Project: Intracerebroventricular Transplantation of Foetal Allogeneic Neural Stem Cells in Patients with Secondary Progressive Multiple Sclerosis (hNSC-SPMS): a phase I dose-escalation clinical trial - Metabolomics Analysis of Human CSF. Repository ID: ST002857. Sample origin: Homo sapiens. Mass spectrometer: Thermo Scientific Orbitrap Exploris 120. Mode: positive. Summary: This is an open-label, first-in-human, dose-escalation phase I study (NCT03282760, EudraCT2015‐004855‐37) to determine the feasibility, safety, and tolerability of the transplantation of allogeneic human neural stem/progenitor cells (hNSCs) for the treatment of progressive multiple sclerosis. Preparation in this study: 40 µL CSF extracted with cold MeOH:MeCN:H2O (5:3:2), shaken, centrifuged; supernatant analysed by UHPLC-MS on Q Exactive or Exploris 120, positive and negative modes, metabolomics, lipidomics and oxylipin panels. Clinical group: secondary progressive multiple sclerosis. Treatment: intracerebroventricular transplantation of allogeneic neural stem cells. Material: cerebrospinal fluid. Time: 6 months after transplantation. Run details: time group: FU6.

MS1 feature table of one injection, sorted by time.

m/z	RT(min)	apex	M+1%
452.3948	3.10	1.1e5	-
124.0871	3.11	3.8e5	-
87.0918	3.11	1.3e5	-
171.1491	3.11	8.7e4	-
597.1168	3.11	8.0e4	51
528.3925	3.11	7.2e4	61
408.3085	3.11	5.6e5	25
226.1802	3.11	5.1e5	14
228.1958	3.11	4.5e5	15
845.1132	3.11	3.1e5	68
395.3633	3.11	2.9e5	27
840.1581	3.11	2.6e5	-
212.2009	3.11	2.5e5	13
841.1584	3.11	2.3e5	66
661.4504	3.11	1.3e5	35
237.0801	3.11	1.1e5	-
244.1908	3.11	1.1e5	-
399.3945	3.11	1.0e5	-
209.1536	3.11	9.3e4	-
498.1665	3.11	8.8e4	-
771.5736	3.11	8.1e4	-
208.1696	3.11	7.8e4	-
533.3481	3.11	7.3e4	68
515.1028	3.11	7.3e4	-
198.1853	3.11	6.4e4	-
444.3060	3.11	5.9e4	-
413.3239	3.11	4.2e5	24
530.8704	3.11	1.6e5	39
408.3685	3.11	1.4e5	22
656.4947	3.11	1.2e5	-
447.0998	3.12	3.4e5	32
429.0888	3.12	2.7e5	32
785.0849	3.12	8.1e4	-
110.5218	3.12	5.3e4	-
455.3345	3.12	5.5e5	23
469.0814	3.12	5.9e4	-
552.1971	3.13	3.1e5	41
612.4685	3.13	2.7e5	29
617.4239	3.13	2.3e5	38
294.9389	3.13	2.1e5	-
508.8572	3.13	1.7e5	51
511.3349	3.13	1.1e5	54
506.3796	3.13	1.0e5	45
859.1647	3.13	9.1e4	74
557.1528	3.13	6.7e4	57
898.5557	3.13	5.2e4	-
369.2976	3.13	2.6e5	26
854.2100	3.13	7.4e4	-
364.3423	3.13	5.9e4	-
796.0768	3.14	2.0e5	-
573.3977	3.14	6.3e5	30
568.4422	3.14	2.5e5	35
709.1486	3.14	1.5e5	66
111.0204	3.14	1.1e5	-
781.1884	3.14	9.5e4	-
486.8440	3.15	2.3e5	39
489.3217	3.15	1.4e5	52
799.1624	3.15	9.2e4	-
776.2328	3.15	8.8e4	76
484.3664	3.15	8.1e4	46
587.4135	3.15	6.4e4	-
821.0846	3.15	6.4e4	-
524.4160	3.15	3.9e5	27
87.0918	3.15	1.4e5	-
103.9555	3.16	5.6e5	-
521.2036	3.16	2.9e5	33
464.8309	3.16	2.3e5	56
467.3086	3.16	1.8e5	50
543.3871	3.16	7.8e4	-
462.3532	3.16	6.8e4	-
480.3897	3.16	2.0e5	24
113.0711	3.17	3.5e5	-
228.1958	3.17	3.4e5	15
124.0871	3.17	3.0e5	-
614.1431	3.17	2.9e5	-
408.3085	3.17	2.1e5	21
244.1907	3.17	2.0e5	-
226.1802	3.17	1.9e5	21
101.0711	3.17	6.3e4	-
209.1536	3.17	6.1e4	-
598.1169	3.17	6.0e4	-
441.3188	3.17	8.6e5	22
436.3634	3.17	1.8e5	25
499.3609	3.17	1.7e5	31
498.9014	3.17	1.1e5	-
597.1168	3.17	9.4e4	-
442.8178	3.18	1.5e5	51
919.1519	3.18	5.2e4	58
455.3345	3.18	2.4e5	24
445.2954	3.18	2.1e5	43
571.1680	3.18	1.8e5	35
184.9855	3.18	6.2e4	-
627.1192	3.18	5.5e4	-
105.9536	3.19	2.8e5	-
397.2925	3.19	1.9e5	22
913.1984	3.19	1.2e5	-
771.0703	3.19	1.0e5	-
103.9555	3.20	5.2e5	-
411.3082	3.20	8.5e4	-
823.5765	3.20	7.2e4	-
423.2823	3.20	6.7e4	-
818.6236	3.20	5.8e4	-
764.1601	3.20	5.2e4	72
102.1279	3.20	2.7e5	-
105.9537	3.20	2.6e5	-
362.9264	3.20	3.3e5	-
182.9851	3.21	1.2e5	-
113.0711	3.21	5.2e5	-
124.0871	3.21	4.8e5	-
83.0605	3.21	3.0e5	-
334.3105	3.21	2.5e5	19
163.0978	3.21	1.6e5	-
179.0927	3.21	1.1e5	-
87.0918	3.21	8.2e4	-
354.3367	3.21	7.9e4	-
202.1087	3.21	6.9e4	-
176.1056	3.21	6.8e4	-
597.1168	3.21	6.7e4	-
161.0821	3.21	6.7e4	-
101.0712	3.21	5.6e4	-
779.5497	3.22	9.3e4	-
774.5944	3.22	7.0e4	54
840.1575	3.22	5.1e4	78
579.1061	3.23	7.2e4	-
521.2035	3.23	8.3e4	-
103.9555	3.24	4.3e5	-
735.5236	3.24	1.5e5	42
730.5683	3.24	9.8e4	50
799.1625	3.24	9.5e4	59
859.1642	3.24	8.7e4	-
110.5218	3.24	5.0e4	-
341.3051	3.24	8.8e5	19
140.0683	3.24	1.5e5	-
672.2391	3.24	7.5e4	-
248.1476	3.24	7.3e4	-
917.1530	3.24	5.7e4	-
932.2057	3.24	5.0e4	82
154.9902	3.24	1.1e5	-
918.1535	3.24	6.4e4	-
479.3710	3.24	6.0e4	-
267.2683	3.24	5.5e4	-
931.2046	3.24	5.0e4	-
113.0711	3.25	4.6e5	-
630.1746	3.25	4.4e5	58
635.1302	3.25	4.1e5	54
124.0871	3.25	3.7e5	-
703.1175	3.25	1.6e5	52
639.1012	3.25	9.2e4	52
657.1127	3.25	9.1e4	51
783.1673	3.25	2.5e5	72
691.4972	3.25	1.8e5	40
669.2416	3.26	6.6e5	50
664.2861	3.26	5.0e5	51
595.1376	3.26	2.7e5	-
763.0841	3.26	2.0e5	50
686.5420	3.26	1.2e5	38
655.1042	3.26	1.1e5	55
778.2118	3.26	9.5e4	66
114.0735	3.26	2.1e5	-
702.2141	3.27	8.0e5	62
334.3105	3.27	1.6e5	22
651.1451	3.27	6.0e4	-
789.6205	3.27	5.8e4	-
223.0636	3.27	4.2e5	-
667.1768	3.27	2.4e5	50
912.1974	3.27	1.9e5	71
642.5157	3.27	1.5e5	41
775.1566	3.27	1.4e5	55
709.1682	3.27	1.4e5	51
852.2300	3.27	7.5e4	73
618.1196	3.28	1.7e5	-
647.4710	3.28	1.6e5	30
89.5068	3.28	1.5e5	-
840.1575	3.28	6.1e4	-
598.4900	3.29	6.5e4	-
617.1193	3.29	5.1e5	-
619.1173	3.29	1.1e5	-
614.1440	3.29	6.3e5	61
620.0990	3.29	5.6e5	-
603.4446	3.29	4.4e5	-
705.1356	3.29	1.5e5	-
322.0778	3.30	3.1e5	-
242.0738	3.30	2.8e5	-
249.0585	3.30	2.7e5	-
359.0285	3.30	2.0e5	-
299.0617	3.30	7.5e5	-
308.0257	3.30	6.0e5	-
618.1286	3.30	4.6e5	-
619.1279	3.30	4.2e5	59
621.0962	3.30	4.1e5	-
264.0902	3.30	3.5e5	-
375.0951	3.30	3.0e5	-
225.0429	3.30	2.4e5	-
781.0533	3.30	1.7e5	-
816.5882	3.30	1.6e5	-
566.8895	3.30	1.1e5	-
429.0888	3.31	5.7e5	29
167.0554	3.31	4.3e5	-
373.0809	3.31	3.7e5	-
73.0465	3.31	2.7e5	-
